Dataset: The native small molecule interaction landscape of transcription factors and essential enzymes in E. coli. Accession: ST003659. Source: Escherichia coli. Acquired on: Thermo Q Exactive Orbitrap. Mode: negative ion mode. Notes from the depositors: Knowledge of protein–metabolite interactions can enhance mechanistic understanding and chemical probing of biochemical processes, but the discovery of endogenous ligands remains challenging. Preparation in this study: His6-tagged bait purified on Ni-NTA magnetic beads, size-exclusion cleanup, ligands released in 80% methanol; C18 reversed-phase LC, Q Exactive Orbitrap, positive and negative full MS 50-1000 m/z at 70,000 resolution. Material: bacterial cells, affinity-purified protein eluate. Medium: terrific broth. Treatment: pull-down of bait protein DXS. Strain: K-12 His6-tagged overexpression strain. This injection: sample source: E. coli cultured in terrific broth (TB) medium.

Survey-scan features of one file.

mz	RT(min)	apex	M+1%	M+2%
285.098	4.74	1.4e4	-	-
182.008	4.79	3.5e4	-	-
167.107	4.79	1.8e4	-	-
233.066	4.79	1.4e4	-	-
249.097	4.79	1.4e4	-	-
186.981	4.81	2.1e4	-	-
311.150	4.83	1.3e4	-	-
285.207	4.85	2.8e4	-	-
350.839	4.85	1.9e4	-	-
196.061	4.87	2.5e4	-	-
107.016	4.89	1.6e4	-	-
133.065	4.89	1.5e4	-	-
219.050	4.89	1.4e4	-	-
109.028	4.91	1.6e4	-	-
233.190	4.91	1.4e4	-	-
223.097	4.96	1.8e4	-	-
131.053	4.98	2.1e4	-	-
201.149	4.98	1.9e4	-	-
174.954	5.00	6.4e4	-	-
155.946	5.00	5.0e4	-	-
309.101	5.00	2.5e4	-	-
359.171	5.00	2.2e4	-	-
193.035	5.00	2.2e4	-	-
249.098	5.00	2.0e4	-	-
253.082	5.00	1.9e4	-	-
210.040	5.00	1.8e4	-	-
317.124	5.00	1.7e4	-	-
405.212	5.00	1.7e4	-	-
212.092	5.00	1.6e4	-	-
230.945	5.00	1.6e4	-	-
232.924	5.02	1.1e5	-	-
173.956	5.02	9.1e4	-	-
194.939	5.02	3.6e4	-	-
315.181	5.02	2.5e4	-	-
247.082	5.02	2.5e4	-	-
221.066	5.02	1.9e4	-	-
305.124	5.02	1.9e4	-	-
202.108	5.02	1.6e4	-	-
208.934	5.04	3.6e4	-	-
345.155	5.04	2.2e4	-	-
341.160	5.04	2.1e4	-	-
174.949	5.04	1.9e4	-	-
162.981	5.04	1.9e4	-	-
210.113	5.04	1.8e4	-	-
357.155	5.04	1.5e4	-	-
234.932	5.06	1.6e4	-	-
150.055	5.08	2.4e4	-	-
297.170	5.08	2.1e4	-	-
271.228	5.08	1.6e4	-	-
211.060	5.08	1.5e4	-	-
155.030	5.11	3.2e4	-	-
271.191	5.11	2.6e4	-	-
149.096	5.11	1.6e4	-	-
144.990	5.11	1.3e4	-	-
233.924	5.13	1.6e4	-	-
259.155	5.13	1.4e4	-	-
302.985	5.15	2.4e4	-	-
180.998	5.15	1.6e4	-	-
330.308	5.15	1.5e4	-	-
375.202	5.17	4.5e4	-	-
313.931	5.17	3.1e4	-	-
391.197	5.17	2.3e4	-	-
201.039	5.17	1.9e4	-	-
204.087	5.17	1.6e4	-	-
156.943	5.19	3.7e4	-	-
175.024	5.19	3.5e4	-	-
195.050	5.19	2.8e4	-	-
153.966	5.19	2.3e4	-	-
389.181	5.19	2.0e4	-	-
157.013	5.19	1.9e4	-	-
150.956	5.19	1.9e4	-	-
237.134	5.19	1.7e4	-	-
355.176	5.19	1.7e4	-	-
176.935	5.21	5.3e4	-	-
163.024	5.21	4.6e4	-	-
171.977	5.21	3.3e4	-	-
132.867	5.21	3.0e4	-	-
207.050	5.21	2.7e4	-	-
166.992	5.21	2.3e4	-	-
343.176	5.21	2.2e4	-	-
256.155	5.21	2.1e4	-	-
231.050	5.21	1.7e4	-	-
178.814	5.21	1.6e4	-	-
167.107	5.21	1.6e4	-	-
233.066	5.21	1.5e4	-	-
163.039	5.23	4.2e4	-	-
294.831	5.23	3.8e4	-	-
125.034	5.23	1.6e4	-	-
189.127	5.23	1.5e4	-	-
234.157	5.25	2.3e4	-	-
123.080	5.25	2.2e4	-	-
165.091	5.25	1.9e4	-	-
270.215	5.25	1.7e4	-	-
209.118	5.25	1.6e4	-	-
217.853	5.28	9.5e4	-	-
290.893	5.28	4.2e4	-	-
154.964	5.28	1.8e4	-	-
127.014	5.28	1.7e4	-	-
350.860	5.30	8.2e4	23	-
180.841	5.30	4.4e4	-	-
